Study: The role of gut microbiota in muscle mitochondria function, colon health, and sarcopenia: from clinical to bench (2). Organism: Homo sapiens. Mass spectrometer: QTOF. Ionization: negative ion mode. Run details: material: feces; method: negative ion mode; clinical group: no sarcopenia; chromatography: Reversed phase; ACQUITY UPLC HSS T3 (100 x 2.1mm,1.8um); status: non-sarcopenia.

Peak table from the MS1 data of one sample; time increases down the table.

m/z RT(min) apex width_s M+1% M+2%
407.122 4.08 1.2e3 4 - -
236.056 4.08 1.1e3 4 - -
186.056 4.08 9.9e2 3 - -
409.139 4.08 8.3e2 2 - -
363.099 4.08 7.5e2 3 - -
328.041 4.08 6.4e2 5 - -
365.195 4.08 5.5e2 3 - -
324.015 4.08 5.3e2 3 - -
234.041 4.08 5.2e2 3 - -
264.124 4.08 4.9e2 3 - -
172.040 4.08 4.7e2 4 - -
611.182 4.08 4.3e2 2 - -
365.112 4.08 4.2e2 2 - -
232.560 4.08 4.0e2 7 - -
364.908 4.08 3.8e2 3 - -
131.038 4.08 3.8e2 3 - -
203.045 4.08 3.5e2 3 - -
484.098 4.08 3.1e2 2 - -
366.036 4.08 3.0e2 3 - -
286.069 4.08 2.9e2 2 - -
130.066 4.09 1.3e3 4 - -
125.874 4.09 1.2e3 6 - -
127.871 4.09 9.8e2 5 - -
186.114 4.09 4.3e2 5 - -
492.076 4.09 4.2e2 2 - -
466.088 4.09 3.1e2 4 - -
239.129 4.10 1.3e3 3 - -
191.046 4.10 7.4e2 5 - -
193.050 4.10 5.9e2 3 - -
215.129 4.10 5.2e2 72 - -
567.313 4.10 5.0e2 2 - -
245.139 4.10 3.8e2 2 - -
246.075 4.10 2.8e2 3 - -
136.077 4.11 4.4e2 3 - -
183.064 4.12 1.2e3 3 - -
319.129 4.12 8.1e2 4 - -
262.024 4.12 5.8e2 5 - -
615.279 4.12 4.9e2 4 - -
153.092 4.12 4.7e2 3 - -
311.161 4.13 1.5e3 3 - -
259.050 4.13 9.5e2 3 - -
379.175 4.13 4.5e2 2 - -
259.145 4.14 1.4e3 5 - -
303.135 4.14 1.1e3 5 - -
371.137 4.14 6.0e2 4 - -
371.076 4.14 4.0e2 2 - -
551.216 4.14 3.9e2 4 - -
271.154 4.14 3.6e2 5 - -
398.155 4.14 3.4e2 4 - -
229.107 4.15 8.9e2 3 - -
467.134 4.15 3.5e2 5 - -
289.165 4.16 9.1e2 3 - -
465.180 4.16 7.5e2 3 - -
605.297 4.16 3.3e2 6 - -
530.050 4.17 1.1e3 2 - -
528.053 4.17 9.6e2 3 - -
504.194 4.17 9.4e2 4 - -
452.189 4.17 7.1e2 3 - -
213.113 4.17 4.9e2 74 - -
492.076 4.18 6.6e2 2 - -
385.091 4.19 7.5e2 4 - -
363.941 4.19 2.6e2 7 - -
310.129 4.20 1.6e3 3 - -
245.139 4.20 1.1e3 5 - -
486.104 4.20 6.6e2 2 - -
145.862 4.20 4.2e2 4 - -
253.828 4.20 2.8e2 4 - -
231.123 4.20 1.9e3 3 - -
269.175 4.20 6.1e2 3 - -
237.092 4.20 5.9e2 3 - -
168.887 4.20 4.0e2 9 - -
170.885 4.20 3.9e2 15 - -
189.858 4.20 3.1e2 4 - -
198.907 4.20 3.0e2 10 - -
305.151 4.21 8.1e2 3 - -
262.994 4.21 5.5e2 13 - -
201.889 4.21 3.3e2 10 - -
201.025 4.21 2.7e2 9 - -
333.183 4.22 9.0e2 4 - -
189.957 4.22 5.5e2 30 - -
396.177 4.22 4.5e2 4 - -
359.207 4.22 3.6e2 7 - -
258.819 4.23 3.6e2 10 - -
165.913 4.23 3.4e2 9 - -
387.107 4.24 5.3e2 3 - -
187.861 4.24 5.1e2 16 - -
241.108 4.25 6.5e2 6 - -
269.103 4.25 4.7e2 3 - -
447.203 4.26 9.6e2 3 - -
99.082 4.26 5.5e2 14 - -
119.948 4.26 3.3e2 6 - -
259.049 4.27 1.3e3 3 - -
183.064 4.27 1.3e3 3 - -
262.024 4.27 6.5e2 3 - -
143.071 4.27 4.3e2 5 - -
378.119 4.28 1.6e3 3 - -
289.905 4.28 9.0e2 3 - -
291.902 4.28 7.5e2 3 - -
351.100 4.28 5.9e2 2 - -
59.015 4.28 5.7e2 74 - -
